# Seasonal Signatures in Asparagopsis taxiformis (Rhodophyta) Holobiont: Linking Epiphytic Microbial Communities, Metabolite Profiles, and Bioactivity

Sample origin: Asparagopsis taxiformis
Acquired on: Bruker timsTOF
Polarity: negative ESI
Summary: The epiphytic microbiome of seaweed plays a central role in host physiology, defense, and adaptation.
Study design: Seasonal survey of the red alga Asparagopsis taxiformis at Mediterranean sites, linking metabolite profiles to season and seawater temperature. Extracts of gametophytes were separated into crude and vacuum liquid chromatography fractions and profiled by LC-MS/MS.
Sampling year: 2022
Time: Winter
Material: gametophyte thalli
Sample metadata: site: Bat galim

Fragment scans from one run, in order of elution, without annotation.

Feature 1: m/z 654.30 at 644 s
m_z <- c(112.99, 118.99, 126.91, 162.98, 312.29, 323.30, 328.29)
y <- c(100, 41, 5, 55, 22, 12, 5)

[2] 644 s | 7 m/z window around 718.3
m_z <- c(126.91, 213.39, 304.99, 312.29, 313.30, 326.27, 670.60, 715.61, 718.28, 718.31)
y <- c(32, 16, 14, 100, 30, 28, 15, 34, 17, 15)

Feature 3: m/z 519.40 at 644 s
m_z <- c(161.10, 473.35, 473.39, 474.39, 475.39)
y <- c(6, 5, 100, 34, 8)

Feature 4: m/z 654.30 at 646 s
m_z <- c(112.99, 118.99, 162.98, 163.98, 195.03, 255.24, 312.29, 313.30, 534.30)
y <- c(15, 52, 100, 5, 4, 2, 43, 15, 3)

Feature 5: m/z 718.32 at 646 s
m_z <- c(216.83, 312.29, 313.29)
y <- c(11, 100, 29)

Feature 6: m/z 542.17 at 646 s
m_z <- c(124.92, 126.91, 126.92)
y <- c(75, 99, 100)

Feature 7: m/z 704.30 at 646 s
m_z <- c(228.84, 230.83, 312.29, 313.29, 641.58, 642.58, 643.53, 643.58, 644.58)
y <- c(5, 6, 7, 8, 19, 100, 6, 33, 6)

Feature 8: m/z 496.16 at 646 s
m_z <- c(363.18, 364.19, 365.18, 433.26, 434.26)
y <- c(100, 36, 10, 82, 15)

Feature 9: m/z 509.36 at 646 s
m_z <- c(363.18, 509.26)
y <- c(100, 53)

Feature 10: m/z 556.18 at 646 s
m_z <- c(227.20)
y <- c(100)

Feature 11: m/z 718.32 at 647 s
m_z <- c(126.90, 166.92, 244.83, 312.29, 313.30, 487.59)
y <- c(6, 8, 5, 100, 9, 5)

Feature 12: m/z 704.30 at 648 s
m_z <- c(229.18, 312.29, 329.29, 641.57, 642.58, 643.57, 643.60, 644.58, 645.58, 702.55)
y <- c(10, 12, 8, 36, 100, 64, 11, 21, 16, 8)

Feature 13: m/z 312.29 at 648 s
m_z <- c(311.30, 312.30)
y <- c(89, 100)

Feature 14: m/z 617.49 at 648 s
m_z <- c(126.90, 363.19, 364.19, 531.37, 531.40, 532.37, 601.45, 602.45, 603.46, 617.48)
y <- c(12, 81, 30, 100, 10, 31, 96, 52, 29, 39)

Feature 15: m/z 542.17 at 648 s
m_z <- c(126.90)
y <- c(100)

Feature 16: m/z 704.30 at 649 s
m_z <- c(126.91, 255.23, 312.29, 641.57, 642.58, 643.57, 644.58, 702.54)
y <- c(9, 7, 8, 11, 100, 38, 11, 5)

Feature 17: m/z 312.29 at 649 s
m_z <- c(221.07, 264.27, 264.28, 312.29)
y <- c(100, 69, 62, 56)

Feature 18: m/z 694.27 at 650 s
m_z <- c(126.90, 255.23, 374.30, 678.46)
y <- c(84, 100, 58, 57)

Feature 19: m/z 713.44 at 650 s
m_z <- c(162.98, 331.12, 668.61, 713.44)
y <- c(22, 26, 21, 100)

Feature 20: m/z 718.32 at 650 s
m_z <- c(126.91, 227.08, 258.84, 312.29, 313.29, 314.30, 514.27, 544.49, 578.26, 681.41)
y <- c(4, 3, 3, 100, 26, 3, 3, 3, 3, 5)

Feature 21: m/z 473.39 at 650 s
m_z <- c(219.09, 387.27, 387.28, 451.87, 457.35, 473.38)
y <- c(16, 5, 5, 5, 11, 100)

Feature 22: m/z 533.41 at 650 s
m_z <- c(126.91, 473.38, 474.39, 475.38, 533.35)
y <- c(5, 100, 34, 10, 10)

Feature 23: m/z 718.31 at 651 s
m_z <- c(312.29, 313.30, 578.27, 681.41)
y <- c(100, 21, 4, 3)

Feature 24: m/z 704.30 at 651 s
m_z <- c(126.91, 137.13, 227.20, 312.28, 312.29, 313.30, 641.57, 642.57, 643.58)
y <- c(8, 9, 9, 11, 27, 7, 13, 100, 37)

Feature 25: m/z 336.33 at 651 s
m_z <- c(336.33)
y <- c(100)

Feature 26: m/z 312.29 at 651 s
m_z <- c(232.92, 264.27, 267.82, 274.88, 312.29)
y <- c(25, 51, 28, 32, 100)

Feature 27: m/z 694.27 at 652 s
m_z <- c(126.91, 327.10, 694.42)
y <- c(100, 40, 35)

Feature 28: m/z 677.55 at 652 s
m_z <- c(126.91, 677.45)
y <- c(70, 100)

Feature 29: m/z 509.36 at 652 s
m_z <- c(126.90, 171.14, 364.19, 433.25)
y <- c(96, 89, 100, 91)

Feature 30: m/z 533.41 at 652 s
m_z <- c(126.90, 387.28, 473.39, 473.44, 474.39, 475.39, 533.35)
y <- c(3, 3, 100, 2, 39, 9, 11)

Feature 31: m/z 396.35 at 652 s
m_z <- c(336.33)
y <- c(100)

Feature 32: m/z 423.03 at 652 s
m_z <- c(423.42)
y <- c(100)

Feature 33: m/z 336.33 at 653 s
m_z <- c(334.71, 336.33)
y <- c(2, 100)

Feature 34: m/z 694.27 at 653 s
m_z <- c(216.83, 634.59, 657.41, 694.41)
y <- c(62, 55, 52, 100)

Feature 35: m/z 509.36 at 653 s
m_z <- c(363.19, 433.26)
y <- c(100, 59)

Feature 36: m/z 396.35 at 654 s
m_z <- c(336.32)
y <- c(100)

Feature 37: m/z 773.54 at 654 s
m_z <- c(126.91, 227.20, 253.22, 255.23, 281.25, 463.29, 517.34, 727.52, 727.54, 773.53)
y <- c(47, 100, 24, 44, 66, 32, 20, 19, 25, 18)

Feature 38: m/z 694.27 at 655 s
m_z <- c(178.01, 634.57, 694.42)
y <- c(89, 68, 100)

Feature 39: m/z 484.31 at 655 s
m_z <- c(312.28, 484.20)
y <- c(100, 87)

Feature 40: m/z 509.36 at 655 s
m_z <- c(112.04, 166.05, 184.06, 363.18)
y <- c(77, 78, 68, 100)

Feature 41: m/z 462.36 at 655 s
m_z <- c(112.04, 113.04, 124.04, 140.07, 166.05, 167.05, 184.06, 185.07, 186.06, 462.36)
y <- c(100, 6, 15, 7, 83, 5, 55, 7, 6, 77)

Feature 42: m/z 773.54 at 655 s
m_z <- c(126.90, 227.20, 235.08, 253.22, 255.23, 281.25, 282.25, 463.29, 727.54, 773.53)
y <- c(25, 100, 16, 29, 29, 68, 10, 24, 14, 21)

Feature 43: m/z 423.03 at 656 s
m_z <- c(365.16, 423.42)
y <- c(95, 100)

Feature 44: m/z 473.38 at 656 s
m_z <- c(219.09, 387.28, 457.35, 473.38)
y <- c(12, 7, 9, 100)

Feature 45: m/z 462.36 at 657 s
m_z <- c(112.04, 124.04, 140.07, 141.08, 165.00, 166.05, 167.06, 184.06, 185.06, 462.36)
y <- c(100, 8, 12, 8, 6, 73, 7, 94, 12, 95)

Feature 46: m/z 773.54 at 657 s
m_z <- c(126.91, 227.20, 228.21, 253.22, 255.23, 281.25, 463.29, 727.54, 728.54, 773.55)
y <- c(27, 66, 22, 70, 65, 100, 49, 32, 20, 41)

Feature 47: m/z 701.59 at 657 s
m_z <- c(312.29, 371.30, 402.91, 476.28, 496.28, 516.28, 641.57, 642.58, 643.57, 661.58)
y <- c(21, 2, 3, 3, 3, 2, 100, 50, 9, 3)

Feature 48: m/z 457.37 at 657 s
m_z <- c(247.99, 403.90, 409.37, 457.37)
y <- c(6, 6, 17, 100)

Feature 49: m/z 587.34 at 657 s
m_z <- c(112.99, 255.23, 533.35, 534.35)
y <- c(49, 39, 100, 60)

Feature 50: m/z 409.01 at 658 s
m_z <- c(389.25, 390.26)
y <- c(91, 100)

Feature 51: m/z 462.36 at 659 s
m_z <- c(112.04, 166.05, 184.06, 462.36)
y <- c(81, 100, 56, 100)

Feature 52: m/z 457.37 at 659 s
m_z <- c(409.26, 409.37, 457.37)
y <- c(7, 6, 100)

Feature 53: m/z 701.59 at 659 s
m_z <- c(227.20, 312.29, 313.30, 476.27, 516.29, 538.82, 641.57, 642.58, 643.58, 701.55)
y <- c(3, 14, 4, 3, 4, 3, 100, 51, 13, 3)

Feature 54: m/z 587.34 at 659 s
m_z <- c(112.99, 255.23, 533.36, 534.35)
y <- c(28, 78, 100, 43)

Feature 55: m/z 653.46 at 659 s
m_z <- c(118.99, 126.90, 145.03, 171.01, 189.02, 312.29, 313.29, 484.31, 485.31, 653.37)
y <- c(16, 11, 20, 8, 18, 100, 22, 28, 10, 7)

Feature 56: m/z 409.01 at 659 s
m_z <- c(389.25, 390.26)
y <- c(100, 46)

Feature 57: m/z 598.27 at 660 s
m_z <- c(126.91, 532.37, 533.35, 534.35, 535.35, 536.35, 578.26)
y <- c(15, 5, 100, 33, 22, 5, 8)

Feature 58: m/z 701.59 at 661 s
m_z <- c(126.90, 291.18, 312.29, 456.27, 516.29, 641.57, 642.58, 642.61, 643.57, 701.53)
y <- c(4, 3, 22, 3, 4, 100, 38, 3, 15, 3)

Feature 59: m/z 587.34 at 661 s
m_z <- c(112.99, 255.23, 533.35, 534.35)
y <- c(49, 54, 100, 72)

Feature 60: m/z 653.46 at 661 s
m_z <- c(112.99, 162.98, 180.03, 312.29, 352.28, 484.30, 598.28, 653.29, 653.46)
y <- c(26, 25, 20, 100, 56, 31, 18, 19, 29)

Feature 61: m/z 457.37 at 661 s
m_z <- c(457.37)
y <- c(100)

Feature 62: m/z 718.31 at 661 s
m_z <- c(312.29, 313.29, 314.30, 578.27)
y <- c(100, 19, 4, 3)

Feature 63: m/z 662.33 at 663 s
m_z <- c(214.84, 260.98, 363.18, 531.37, 532.37, 601.45, 602.44, 617.48, 618.48)
y <- c(11, 9, 43, 53, 15, 21, 13, 100, 46)

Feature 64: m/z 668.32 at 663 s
m_z <- c(116.93, 218.83, 283.27, 312.29, 503.28)
y <- c(82, 82, 78, 100, 57)

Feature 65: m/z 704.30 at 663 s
m_z <- c(126.90, 312.28, 312.29, 313.30, 545.96, 641.58, 642.58, 643.57, 644.58, 645.58)
y <- c(8, 7, 52, 11, 7, 15, 100, 29, 13, 7)

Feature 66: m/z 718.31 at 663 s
m_z <- c(282.98, 312.29, 313.29, 314.30, 578.27)
y <- c(2, 100, 25, 2, 3)

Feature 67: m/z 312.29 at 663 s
m_z <- c(221.06, 235.38, 264.27, 266.28, 312.30)
y <- c(12, 13, 26, 18, 100)

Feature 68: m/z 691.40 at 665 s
m_z <- c(172.84, 216.83, 218.83, 256.26, 284.31, 407.27, 520.60, 643.58, 644.57, 691.40)
y <- c(39, 25, 16, 17, 18, 15, 19, 19, 26, 100)

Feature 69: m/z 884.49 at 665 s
m_z <- c(126.90, 227.20, 234.09, 556.32, 839.55, 884.50)
y <- c(100, 3, 3, 3, 2, 3)

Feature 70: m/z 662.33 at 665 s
m_z <- c(312.28, 312.29, 363.18, 364.19, 531.37, 532.37, 601.45, 602.45, 617.48, 618.48)
y <- c(15, 15, 47, 20, 34, 12, 60, 25, 100, 31)

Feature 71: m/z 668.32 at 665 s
m_z <- c(204.03, 507.50, 533.35, 534.36)
y <- c(70, 74, 98, 100)

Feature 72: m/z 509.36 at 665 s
m_z <- c(126.91, 435.26, 509.26)
y <- c(49, 53, 100)

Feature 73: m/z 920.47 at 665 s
m_z <- c(126.91, 884.47, 920.47)
y <- c(100, 5, 29)

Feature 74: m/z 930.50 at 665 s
m_z <- c(126.57, 126.90, 617.47, 884.49, 885.49, 886.50)
y <- c(3, 100, 3, 19, 13, 5)

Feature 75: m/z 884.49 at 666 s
m_z <- c(120.08, 126.91)
y <- c(3, 100)

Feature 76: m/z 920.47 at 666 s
m_z <- c(126.91, 920.46, 920.48)
y <- c(100, 38, 35)

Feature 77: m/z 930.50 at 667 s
m_z <- c(126.90, 884.49, 885.50, 886.51)
y <- c(100, 31, 9, 4)

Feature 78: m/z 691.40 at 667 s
m_z <- c(643.55, 643.58, 644.59, 691.38, 691.40)
y <- c(24, 27, 25, 51, 100)

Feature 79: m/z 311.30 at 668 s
m_z <- c(253.21, 311.17, 311.30)
y <- c(2, 2, 100)

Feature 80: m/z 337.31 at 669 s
m_z <- c(126.90, 337.31)
y <- c(26, 100)

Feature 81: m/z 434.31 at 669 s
m_z <- c(187.08, 337.31)
y <- c(58, 100)

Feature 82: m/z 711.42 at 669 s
m_z <- c(126.90, 361.10, 711.42)
y <- c(30, 36, 100)

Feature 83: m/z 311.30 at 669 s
m_z <- c(161.10, 311.30)
y <- c(2, 100)

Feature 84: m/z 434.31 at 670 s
m_z <- c(139.02, 312.29, 337.30, 337.31)
y <- c(37, 61, 43, 100)

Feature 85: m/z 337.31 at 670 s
m_z <- c(337.31)
y <- c(100)

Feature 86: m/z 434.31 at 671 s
m_z <- c(126.90, 139.02, 312.29, 337.30, 337.31)
y <- c(25, 34, 100, 26, 42)

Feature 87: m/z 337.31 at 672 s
m_z <- c(241.22, 337.31)
y <- c(27, 100)

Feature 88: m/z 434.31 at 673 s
m_z <- c(139.02, 312.29)
y <- c(54, 100)

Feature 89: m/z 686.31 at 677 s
m_z <- c(638.60, 641.57, 642.58)
y <- c(13, 100, 42)

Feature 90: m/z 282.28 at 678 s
m_z <- c(281.25)
y <- c(100)

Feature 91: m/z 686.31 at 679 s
m_z <- c(641.57, 642.58)
y <- c(100, 29)

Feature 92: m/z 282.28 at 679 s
m_z <- c(282.28)
y <- c(100)

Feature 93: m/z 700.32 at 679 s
m_z <- c(126.91, 134.89, 182.88, 264.99, 312.29, 477.28, 496.28, 641.57, 642.57)
y <- c(6, 7, 5, 6, 39, 5, 5, 100, 24)

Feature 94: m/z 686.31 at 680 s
m_z <- c(312.29, 313.29, 456.26, 641.57, 642.57)
y <- c(100, 18, 26, 100, 49)

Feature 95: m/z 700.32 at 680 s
m_z <- c(255.24, 312.29, 313.29, 426.28, 476.28, 496.28, 516.29, 540.27, 641.57, 642.57)
y <- c(13, 100, 9, 10, 10, 10, 8, 9, 99, 38)

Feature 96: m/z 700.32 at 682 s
m_z <- c(139.02, 312.29, 313.29, 456.27, 476.27, 496.28, 516.29, 560.28, 641.58, 642.57)
y <- c(10, 100, 22, 9, 11, 17, 24, 8, 72, 21)

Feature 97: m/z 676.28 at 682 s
m_z <- c(282.28, 283.00, 283.28)
y <- c(61, 56, 100)

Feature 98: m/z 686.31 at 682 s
m_z <- c(312.29, 313.29, 476.27, 516.27, 516.29, 641.57)
y <- c(34, 25, 21, 16, 25, 100)

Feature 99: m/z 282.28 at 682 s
m_z <- c(282.28)
y <- c(100)

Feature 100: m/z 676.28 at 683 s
m_z <- c(126.91, 284.28)
y <- c(55, 100)
